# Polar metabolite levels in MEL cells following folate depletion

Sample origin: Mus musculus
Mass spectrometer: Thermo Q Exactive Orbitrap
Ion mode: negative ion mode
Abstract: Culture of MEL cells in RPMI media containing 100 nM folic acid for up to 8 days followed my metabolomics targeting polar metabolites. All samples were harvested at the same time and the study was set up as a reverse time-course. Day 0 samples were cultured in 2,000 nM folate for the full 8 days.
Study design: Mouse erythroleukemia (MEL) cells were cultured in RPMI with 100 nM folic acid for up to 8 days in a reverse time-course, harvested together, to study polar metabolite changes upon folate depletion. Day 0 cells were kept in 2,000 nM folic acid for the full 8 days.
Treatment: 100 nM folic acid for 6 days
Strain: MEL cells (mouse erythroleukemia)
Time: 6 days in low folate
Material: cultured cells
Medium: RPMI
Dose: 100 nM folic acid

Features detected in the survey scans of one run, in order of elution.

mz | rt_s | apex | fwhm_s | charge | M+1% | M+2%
360.972 | 731 | 3.5e5 | 21 | - | - | -
414.973 | 731 | 3.1e5 | 19 | - | - | -
191.010 | 731 | 2.5e5 | 9 | - | - | -
302.967 | 731 | 2.2e5 | 14 | - | - | -
306.998 | 731 | 1.1e5 | 14 | - | - | -
421.961 | 731 | 1.0e5 | 14 | - | - | -
144.981 | 731 | 8.3e4 | 19 | - | - | -
218.459 | 731 | 8.3e4 | 12 | - | - | -
320.978 | 731 | 7.5e4 | 12 | - | - | -
194.937 | 731 | 6.4e4 | 12 | - | - | -
107.934 | 731 | 6.2e4 | 124 | - | - | -
376.937 | 731 | 5.7e4 | 12 | - | - | -
490.949 | 731 | 5.5e4 | 16 | - | - | -
241.012 | 731 | 5.4e4 | 23 | - | - | -
362.052 | 731 | 5.4e4 | 14 | - | - | -
440.943 | 731 | 5.1e4 | 9 | - | - | -
299.956 | 731 | 5.1e4 | 9 | - | - | -
380.959 | 731 | 5.0e4 | 9 | - | - | -
123.057 | 731 | 4.5e4 | 14 | - | - | -
450.949 | 731 | 4.5e4 | 9 | - | - | -
509.423 | 731 | 4.1e4 | 9 | - | - | -
157.051 | 731 | 4.1e4 | 9 | - | - | -
187.098 | 731 | 3.8e4 | 26 | - | - | -
505.461 | 731 | 3.2e4 | 12 | - | - | -
196.924 | 733 | 3.8e5 | 12 | - | - | -
436.958 | 733 | 2.4e5 | 14 | - | - | -
264.953 | 733 | 1.6e5 | 30 | - | - | -
335.990 | 733 | 1.5e5 | 16 | - | - | -
437.926 | 733 | 1.1e5 | 14 | - | - | -
169.493 | 733 | 9.3e4 | 16 | 2 | 35 | -
119.035 | 733 | 8.3e4 | 110 | - | - | -
196.932 | 733 | 6.7e4 | 9 | - | - | -
388.936 | 733 | 5.9e4 | 9 | - | - | -
429.950 | 733 | 4.8e4 | 12 | - | - | -
139.052 | 733 | 3.1e4 | 14 | - | - | -
375.039 | 735 | 3.7e5 | 19 | 1 | 16 | -
391.034 | 735 | 3.1e5 | 12 | - | - | -
118.942 | 735 | 3.0e5 | 14 | - | - | -
98.956 | 735 | 2.6e5 | 14 | - | - | -
191.108 | 735 | 1.9e5 | 12 | - | - | -
211.002 | 735 | 1.5e5 | 14 | - | - | -
246.978 | 735 | 1.5e5 | 14 | - | - | -
409.045 | 735 | 1.2e5 | 14 | - | - | -
374.043 | 735 | 1.1e5 | 14 | - | - | -
152.918 | 735 | 8.2e4 | 14 | - | - | -
458.939 | 735 | 6.9e4 | 12 | - | - | -
195.927 | 735 | 5.3e4 | 9 | - | - | -
269.249 | 735 | 5.3e4 | 263 | - | - | -
74.994 | 735 | 4.2e4 | 42 | - | - | -
87.009 | 738 | 4.8e5 | 12 | - | - | -
212.990 | 738 | 4.3e5 | 16 | - | - | -
85.030 | 738 | 4.2e5 | 12 | - | - | -
217.017 | 738 | 3.4e5 | 19 | - | - | -
231.000 | 738 | 1.5e5 | 16 | - | - | -
138.971 | 738 | 1.2e5 | 30 | - | - | -
216.910 | 738 | 1.1e5 | 9 | - | - | -
228.967 | 738 | 9.5e4 | 12 | - | - | -
390.038 | 738 | 8.9e4 | 9 | - | - | -
310.970 | 738 | 7.9e4 | 7 | - | - | -
216.020 | 738 | 7.7e4 | 14 | - | - | -
95.006 | 738 | 6.9e4 | 21 | - | - | -
214.987 | 738 | 6.8e4 | 14 | - | - | -
250.987 | 738 | 4.7e4 | 23 | - | - | -
228.976 | 738 | 4.1e4 | 9 | - | - | -
346.057 | 738 | 3.6e4 | 19 | - | - | -
191.012 | 740 | 4.4e5 | 28 | - | - | -
191.029 | 740 | 4.4e5 | 14 | - | - | -
213.002 | 740 | 2.7e5 | 19 | - | - | -
140.036 | 740 | 3.4e4 | 431 | - | - | -
405.030 | 740 | 3.2e4 | 9 | - | - | -
127.077 | 740 | 2.7e4 | 9 | - | - | -
190.933 | 742 | 1.4e5 | 19 | - | - | -
190.948 | 742 | 9.4e4 | 19 | - | - | -
143.072 | 742 | 6.4e4 | 125 | - | - | -
191.046 | 742 | 4.7e4 | 12 | - | - | -
142.981 | 742 | 3.4e4 | 9 | - | - | -
170.083 | 742 | 3.1e4 | 74 | - | - | -
371.976 | 745 | 3.1e5 | 33 | - | - | -
98.967 | 745 | 2.1e5 | 152 | - | - | -
183.997 | 745 | 1.4e5 | 19 | - | - | -
519.926 | 745 | 9.4e4 | 11 | - | - | -
125.900 | 745 | 9.2e4 | 23 | - | - | -
253.218 | 745 | 7.4e4 | 233 | - | - | -
259.459 | 745 | 7.0e4 | 12 | - | - | -
266.947 | 745 | 6.8e4 | 12 | - | - | -
339.201 | 745 | 6.8e4 | 256 | - | - | -
205.036 | 745 | 4.8e4 | 23 | - | - | -
521.959 | 745 | 4.5e4 | 19 | - | - | -
234.984 | 745 | 4.4e4 | 37 | - | - | -
449.954 | 745 | 3.2e4 | 23 | - | - | -
230.530 | 745 | 2.9e4 | 12 | - | - | -
252.469 | 747 | 2.9e5 | 9 | - | - | -
503.962 | 747 | 2.6e5 | 14 | - | - | -
85.030 | 747 | 2.1e5 | 14 | - | - | -
96.978 | 747 | 2.0e5 | 40 | - | - | -
260.476 | 747 | 1.7e5 | 12 | - | - | -
301.532 | 747 | 1.6e5 | 16 | - | - | -
537.936 | 747 | 1.1e5 | 16 | - | - | -
365.038 | 747 | 1.0e5 | 16 | - | - | -
264.976 | 747 | 7.6e4 | 12 | - | - | -
492.963 | 747 | 7.3e4 | 9 | - | - | -
525.928 | 747 | 6.1e4 | 12 | 1 | 55 | -
541.907 | 747 | 5.9e4 | 14 | - | - | -
240.486 | 747 | 4.8e4 | 16 | - | - | -
308.073 | 747 | 3.2e4 | 30 | - | - | -
210.034 | 747 | 3.1e4 | 19 | - | - | -
462.068 | 747 | 3.1e4 | 9 | - | - | -
322.046 | 749 | 8.1e4 | 21 | - | - | -
511.943 | 749 | 3.5e4 | 5 | - | - | -
72.970 | 749 | 3.4e4 | 228 | - | - | -
500.952 | 749 | 3.2e4 | 7 | - | - | -
207.015 | 749 | 3.2e4 | 12 | - | - | -
113.061 | 749 | 2.7e4 | 9 | - | - | -
185.119 | 749 | 2.4e4 | 9 | - | - | -
191.030 | 752 | 3.0e5 | 21 | - | - | -
450.950 | 752 | 1.2e5 | 30 | - | - | -
374.968 | 752 | 7.9e4 | 28 | - | - | -
525.944 | 752 | 6.1e4 | 12 | - | - | -
265.021 | 752 | 3.7e4 | 19 | - | - | -
261.475 | 752 | 3.7e4 | 9 | - | - | -
626.056 | 752 | 3.6e4 | 12 | - | - | -
299.465 | 752 | 2.7e4 | 9 | - | - | -
160.062 | 752 | 2.5e4 | 19 | - | - | -
500.973 | 754 | 1.1e5 | 28 | - | - | -
191.034 | 754 | 1.0e5 | 26 | - | - | -
185.083 | 754 | 3.8e4 | 143 | - | - | -
108.046 | 754 | 2.6e4 | 33 | - | - | -
319.032 | 756 | 8.5e4 | 14 | - | - | -
125.900 | 756 | 8.1e4 | 9 | - | - | -
125.025 | 756 | 4.0e4 | 129 | - | - | -
187.098 | 756 | 3.4e4 | 244 | - | - | -
154.999 | 759 | 6.5e4 | 47 | - | - | -
131.083 | 759 | 6.4e4 | 19 | - | - | -
220.937 | 759 | 3.8e4 | 26 | - | - | -
402.274 | 759 | 3.4e4 | 23 | - | - | -
159.067 | 759 | 3.2e4 | 177 | - | - | -
82.030 | 759 | 2.7e4 | 31 | - | - | -
175.062 | 759 | 2.6e4 | 9 | - | - | -
179.057 | 759 | 2.6e4 | 9 | - | - | -
187.062 | 759 | 2.5e4 | 21 | - | - | -
389.950 | 761 | 6.2e4 | 29 | - | - | -
132.868 | 761 | 4.4e4 | 26 | - | - | -
118.051 | 761 | 3.6e4 | 26 | - | - | -
103.040 | 761 | 2.9e4 | 19 | - | - | -
247.010 | 763 | 2.2e5 | 16 | - | - | -
189.005 | 763 | 1.8e5 | 16 | - | - | -
410.915 | 763 | 7.1e4 | 21 | - | - | -
229.013 | 763 | 6.3e4 | 54 | - | - | -
429.022 | 763 | 3.3e4 | 14 | - | - | -
102.028 | 763 | 2.7e4 | 21 | - | - | -
422.089 | 766 | 6.4e4 | 14 | - | - | -
297.154 | 766 | 4.6e4 | 234 | - | - | -
102.020 | 766 | 4.2e4 | 185 | - | - | -
157.051 | 766 | 3.6e4 | 107 | - | - | -
252.054 | 766 | 3.2e4 | 12 | - | - | -
390.951 | 766 | 3.1e4 | 12 | - | - | -
153.986 | 766 | 2.8e4 | 29 | - | - | -
194.940 | 766 | 2.5e4 | 9 | - | - | -
118.952 | 766 | 2.4e4 | 50 | - | - | -
191.030 | 768 | 1.2e5 | 9 | - | - | -
410.928 | 768 | 8.6e4 | 29 | - | - | -
73.030 | 768 | 7.1e4 | 25 | - | - | -
336.900 | 768 | 5.3e4 | 67 | - | - | -
235.171 | 768 | 3.5e4 | 140 | - | - | -
194.992 | 768 | 3.3e4 | 16 | - | - | -
432.910 | 768 | 3.0e4 | 21 | - | - | -
137.941 | 768 | 3.0e4 | 103 | - | - | -
328.060 | 768 | 2.7e4 | 104 | - | - | -
259.921 | 768 | 2.5e4 | 12 | - | - | -
177.029 | 771 | 7.3e4 | 42 | - | - | -
295.886 | 771 | 4.1e4 | 21 | - | - | -
297.884 | 771 | 3.3e4 | 19 | - | - | -
275.988 | 771 | 3.3e4 | 16 | - | - | -
144.031 | 771 | 3.0e4 | 23 | - | - | -
131.072 | 771 | 2.9e4 | 278 | - | - | -
184.969 | 771 | 2.9e4 | 28 | - | - | -
347.027 | 771 | 2.5e4 | 9 | - | - | -
338.050 | 773 | 2.4e5 | 16 | - | - | -
276.984 | 773 | 1.7e5 | 16 | - | - | -
78.959 | 773 | 9.5e4 | 7 | - | - | -
154.966 | 773 | 8.5e4 | 21 | - | - | -
354.962 | 773 | 8.1e4 | 16 | - | - | -
211.002 | 773 | 7.0e4 | 48 | - | - | -
153.997 | 773 | 5.5e4 | 21 | - | - | -
72.993 | 773 | 4.3e4 | 21 | - | - | -
94.984 | 773 | 3.4e4 | 9 | - | - | -
179.057 | 773 | 2.7e4 | 57 | - | - | -
206.950 | 773 | 2.4e4 | 16 | - | - | -
125.900 | 775 | 9.6e4 | 29 | - | - | -
326.044 | 775 | 5.4e4 | 16 | - | - | -
219.052 | 775 | 3.5e4 | 35 | - | - | -
159.114 | 775 | 3.5e4 | 15 | - | - | -
177.041 | 775 | 2.7e4 | 120 | - | - | -
314.887 | 775 | 2.5e4 | 27 | - | - | -
351.058 | 778 | 6.3e4 | 34 | - | - | -
272.973 | 778 | 5.3e4 | 15 | - | - | -
166.015 | 778 | 3.4e4 | 119 | - | - | -
286.920 | 778 | 3.1e4 | 13 | - | - | -
307.066 | 778 | 3.0e4 | 15 | - | - | -
527.959 | 778 | 2.9e4 | 56 | - | - | -
210.034 | 778 | 2.5e4 | 25 | - | - | -
348.026 | 778 | 2.5e4 | 11 | - | - | -
367.053 | 780 | 2.3e5 | 70 | 1 | 19 | -
278.999 | 780 | 7.9e4 | 58 | - | - | -
356.977 | 780 | 6.8e4 | 52 | - | - | -
261.988 | 780 | 6.4e4 | 12 | - | - | -
385.064 | 780 | 5.8e4 | 34 | - | - | -
383.048 | 780 | 3.2e4 | 44 | - | - | -
312.173 | 780 | 3.0e4 | 49 | - | - | -
524.984 | 782 | 3.8e5 | 15 | 1 | 10 | -
191.029 | 782 | 1.1e5 | 15 | - | - | -
546.952 | 782 | 9.7e4 | 18 | - | - | -
370.022 | 782 | 8.2e4 | 17 | - | - | -
185.119 | 782 | 2.9e4 | 31 | - | - | -
226.182 | 782 | 2.5e4 | 128 | - | - | -
78.959 | 784 | 1.8e5 | 9 | - | - | -
390.983 | 784 | 1.1e5 | 35 | - | - | -
374.969 | 784 | 3.4e4 | 24 | - | - | -
242.962 | 784 | 3.2e4 | 220 | - | - | -
337.042 | 784 | 3.1e4 | 19 | - | - | -
581.953 | 784 | 3.0e4 | 17 | - | - | -
127.077 | 784 | 3.0e4 | 61 | - | - | -
389.987 | 784 | 2.8e4 | 31 | - | - | -
252.925 | 784 | 2.7e4 | 20 | - | - | -
144.980 | 784 | 2.6e4 | 20 | - | - | -
154.051 | 784 | 2.4e4 | 54 | - | - | -
559.933 | 785 | 2.5e5 | 18 | 1 | 15 | -
581.915 | 785 | 1.1e5 | 16 | - | - | -
312.009 | 785 | 7.6e4 | 62 | - | - | -
565.937 | 785 | 7.2e4 | 17 | - | - | -
601.011 | 785 | 5.1e4 | 17 | - | - | -
574.909 | 785 | 4.1e4 | 16 | - | - | -
295.997 | 785 | 4.0e4 | 23 | - | - | -
279.462 | 785 | 3.9e4 | 17 | - | - | -
272.993 | 785 | 2.7e4 | 9 | - | - | -
175.062 | 785 | 2.6e4 | 141 | - | - | -
202.944 | 785 | 2.4e4 | 23 | - | - | -
257.968 | 785 | 2.4e4 | 36 | - | - | -
293.016 | 785 | 2.4e4 | 18 | - | - | -
532.970 | 787 | 1.0e5 | 9 | 2 | 41 | -
272.472 | 787 | 9.6e4 | 17 | - | - | -
565.951 | 787 | 7.7e4 | 12 | - | - | -
260.489 | 787 | 4.9e4 | 13 | - | - | -
603.897 | 787 | 3.1e4 | 16 | - | - | -
94.977 | 787 | 3.0e4 | 22 | - | - | -
625.962 | 787 | 2.7e4 | 12 | - | - | -
376.101 | 787 | 2.7e4 | 13 | - | - | -
641.945 | 787 | 2.6e4 | 6 | - | - | -
314.007 | 787 | 2.5e4 | 24 | - | - | -
362.052 | 788 | 2.3e5 | 17 | 1 | 11 | -
220.505 | 788 | 1.4e5 | 16 | - | - | -
289.011 | 788 | 7.6e4 | 14 | - | - | -
265.149 | 788 | 7.2e4 | 225 | - | - | -
540.958 | 788 | 7.0e4 | 9 | - | - | -
551.948 | 788 | 4.9e4 | 10 | - | - | -
295.998 | 788 | 3.4e4 | 10 | - | - | -
323.063 | 788 | 2.8e4 | 13 | - | - | -
90.972 | 790 | 4.9e5 | 44 | - | - | -
191.030 | 790 | 9.7e4 | 19 | - | - | -
244.047 | 790 | 7.4e4 | 12 | - | - | -
562.937 | 790 | 3.3e4 | 18 | - | - | -
191.033 | 790 | 3.2e4 | 27 | - | - | -
158.926 | 790 | 2.5e4 | 20 | - | - | -
136.965 | 791 | 7.7e4 | 7 | - | - | -
158.994 | 791 | 6.5e4 | 18 | - | - | -
72.993 | 793 | 2.5e4 | 75 | - | - | -
386.931 | 794 | 8.1e4 | 13 | - | - | -
154.976 | 794 | 3.2e4 | 25 | - | - | -
475.050 | 796 | 7.7e4 | 12 | - | - | -
240.055 | 796 | 3.6e4 | 12 | - | - | -
497.032 | 796 | 2.8e4 | 10 | - | - | -
135.046 | 797 | 3.7e4 | 284 | - | - | -
496.990 | 797 | 2.5e4 | 25 | - | - | -
117.020 | 799 | 2.9e5 | 61 | - | - | -
112.988 | 799 | 1.4e5 | 104 | - | - | -
361.043 | 799 | 7.0e4 | 15 | - | - | -
497.974 | 799 | 6.8e4 | 18 | - | - | -
163.025 | 799 | 6.3e4 | 114 | - | - | -
240.872 | 799 | 5.2e4 | 18 | - | - | -
237.872 | 799 | 3.9e4 | 16 | - | - | -
238.871 | 799 | 3.4e4 | 21 | - | - | -
126.020 | 799 | 3.3e4 | 128 | - | - | -
242.874 | 799 | 2.9e4 | 19 | - | - | -
236.871 | 799 | 2.6e4 | 18 | - | - | -
113.061 | 799 | 2.5e4 | 109 | - | - | -
174.018 | 800 | 3.4e5 | 108 | - | - | -
176.936 | 800 | 5.3e4 | 54 | - | - | -
210.973 | 800 | 4.5e4 | 119 | - | - | -
234.873 | 800 | 3.2e4 | 18 | - | - | -
314.909 | 802 | 5.7e4 | 14 | - | - | -
312.998 | 803 | 7.7e4 | 14 | - | - | -
170.998 | 803 | 5.0e4 | 199 | - | - | -
231.015 | 803 | 2.9e4 | 34 | - | - | -
175.033 | 803 | 2.8e4 | 33 | - | - | -
117.056 | 803 | 2.7e4 | 210 | - | - | -
328.993 | 803 | 2.4e4 | 11 | - | - | -
136.965 | 805 | 4.4e5 | 15 | - | - | -
365.038 | 805 | 5.6e4 | 22 | - | - | -
288.951 | 805 | 5.1e4 | 54 | - | - | -
142.999 | 808 | 1.1e5 | 31 | - | - | -
84.009 | 812 | 4.6e5 | 10 | - | - | -
140.979 | 812 | 4.9e4 | 73 | - | - | -
366.516 | 812 | 3.6e4 | 31 | - | - | -
94.993 | 814 | 2.3e5 | 129 | - | - | -
175.017 | 814 | 3.5e4 | 21 | - | - | -
347.027 | 815 | 1.4e5 | 24 | 1 | 12 | -
222.916 | 815 | 6.6e4 | 64 | - | - | -
132.868 | 817 | 1.5e5 | 34 | - | - | -
226.997 | 817 | 1.3e5 | 64 | - | - | -
125.900 | 817 | 9.6e4 | 55 | - | - | -
134.866 | 817 | 9.3e4 | 31 | - | - | -
238.021 | 817 | 5.1e4 | 57 | - | - | -
136.864 | 817 | 4.1e4 | 34 | - | - | -
253.003 | 818 | 3.5e4 | 89 | - | - | -
206.951 | 821 | 3.2e4 | 70 | - | - | -
223.799 | 821 | 2.5e4 | 30 | - | - | -
105.936 | 823 | 1.1e5 | 239 | - | - | -
537.980 | 823 | 8.3e4 | 18 | - | - | -
279.471 | 823 | 4.8e4 | 16 | - | - | -
228.994 | 823 | 4.3e4 | 62 | - | - | -
175.017 | 823 | 3.6e4 | 12 | - | - | -
194.941 | 823 | 3.1e4 | 80 | - | - | -
242.177 | 823 | 2.7e4 | 16 | - | - | -
152.535 | 823 | 2.5e4 | 39 | - | - | -
205.833 | 824 | 2.6e4 | 21 | - | - | -
145.099 | 826 | 3.1e5 | 19 | 1 | 6 | -
175.033 | 826 | 3.5e4 | 36 | - | - | -
122.968 | 827 | 1.7e5 | 116 | - | - | -
127.004 | 827 | 1.5e5 | 24 | - | - | -
298.915 | 827 | 7.0e4 | 63 | - | - | -
306.168 | 827 | 4.7e4 | 18 | - | - | -
244.167 | 827 | 3.1e4 | 24 | - | - | -
185.091 | 827 | 2.4e4 | 15 | - | - | -
153.113 | 829 | 2.1e5 | 21 | - | - | -
114.937 | 829 | 4.7e4 | 42 | - | - | -
84.009 | 830 | 4.8e5 | 7 | - | - | -
255.020 | 830 | 2.8e4 | 83 | - | - | -
210.932 | 832 | 3.2e4 | 60 | - | - | -
209.010 | 833 | 3.1e4 | 16 | - | - | -
297.918 | 833 | 2.5e4 | 51 | - | - | -
294.905 | 833 | 2.5e4 | 58 | - | - | -
314.887 | 835 | 4.7e4 | 52 | - | - | -
516.968 | 836 | 8.7e4 | 19 | - | - | -
204.914 | 836 | 7.5e4 | 61 | - | - | -
257.926 | 836 | 3.2e4 | 243 | - | - | -
188.940 | 838 | 1.3e5 | 60 | - | - | -
220.937 | 838 | 4.7e4 | 76 | - | - | -
244.906 | 838 | 3.6e4 | 61 | - | - | -
94.993 | 839 | 2.8e5 | 25 | - | - | -
258.922 | 839 | 1.0e5 | 318 | - | - | -
320.897 | 839 | 4.8e4 | 55 | - | - | -
262.908 | 839 | 3.3e4 | 52 | - | - | -
139.027 | 839 | 3.0e4 | 19 | - | - | -
116.935 | 839 | 2.9e4 | 67 | - | - | -
228.933 | 841 | 7.8e4 | 57 | - | - | -
272.884 | 841 | 4.9e4 | 31 | - | - | -
162.961 | 841 | 3.3e4 | 63 | - | - | -
555.992 | 842 | 4.3e4 | 15 | - | - | -
131.083 | 845 | 2.2e5 | 6 | - | - | -
276.933 | 846 | 5.0e4 | 257 | - | - | -
317.026 | 849 | 2.9e4 | 40 | - | - | -
254.016 | 851 | 4.0e5 | 103 | - | - | -
125.901 | 851 | 6.9e4 | 31 | - | - | -
175.032 | 851 | 3.3e4 | 37 | - | - | -
173.083 | 851 | 3.1e4 | 233 | - | - | -
341.045 | 851 | 2.5e4 | 38 | - | - | -
173.095 | 852 | 5.5e4 | 20 | - | - | -
251.016 | 854 | 6.4e4 | 35 | - | - | -
239.141 | 854 | 5.5e4 | 124 | - | - | -
96.978 | 855 | 1.7e5 | 83 | - | - | -
115.004 | 855 | 1.4e5 | 55 | - | - | -
236.005 | 855 | 1.3e5 | 40 | - | - | -
279.070 | 855 | 5.3e4 | 31 | - | - | -
293.064 | 855 | 4.7e4 | 28 | - | - | -
173.165 | 855 | 2.9e4 | 19 | - | - | -
237.078 | 855 | 2.8e4 | 131 | - | - | -
189.078 | 855 | 2.4e4 | 91 | - | - | -
90.972 | 857 | 3.7e5 | 94 | - | - | -
95.980 | 857 | 2.4e5 | 139 | - | - | -
135.030 | 857 | 2.3e5 | 116 | - | - | -
198.955 | 857 | 1.5e5 | 397 | - | - | -
174.955 | 857 | 1.0e5 | 65 | - | - | -
294.180 | 857 | 8.9e4 | 362 | - | - | -
301.052 | 857 | 8.4e4 | 37 | - | - | -
132.031 | 857 | 4.4e4 | 32 | - | - | -
188.021 | 857 | 3.0e4 | 26 | - | - | -
407.145 | 857 | 2.9e4 | 16 | - | - | -
147.067 | 857 | 2.8e4 | 159 | - | - | -
325.167 | 857 | 2.7e4 | 37 | - | - | -
329.073 | 857 | 2.7e4 | 19 | - | - | -
206.031 | 857 | 2.4e4 | 50 | - | - | -
101.025 | 858 | 3.4e5 | 29 | - | - | -
117.020 | 858 | 2.9e5 | 19 | - | - | -
105.020 | 858 | 2.1e5 | 34 | - | - | -
154.948 | 858 | 1.8e5 | 58 | - | - | -
130.088 | 858 | 1.8e5 | 109 | - | - | -
173.958 | 858 | 1.5e5 | 52 | - | - | -
258.083 | 858 | 8.8e4 | 25 | - | - | -
211.061 | 858 | 7.6e4 | 28 | - | - | -
169.099 | 858 | 6.8e4 | 145 | - | - | -
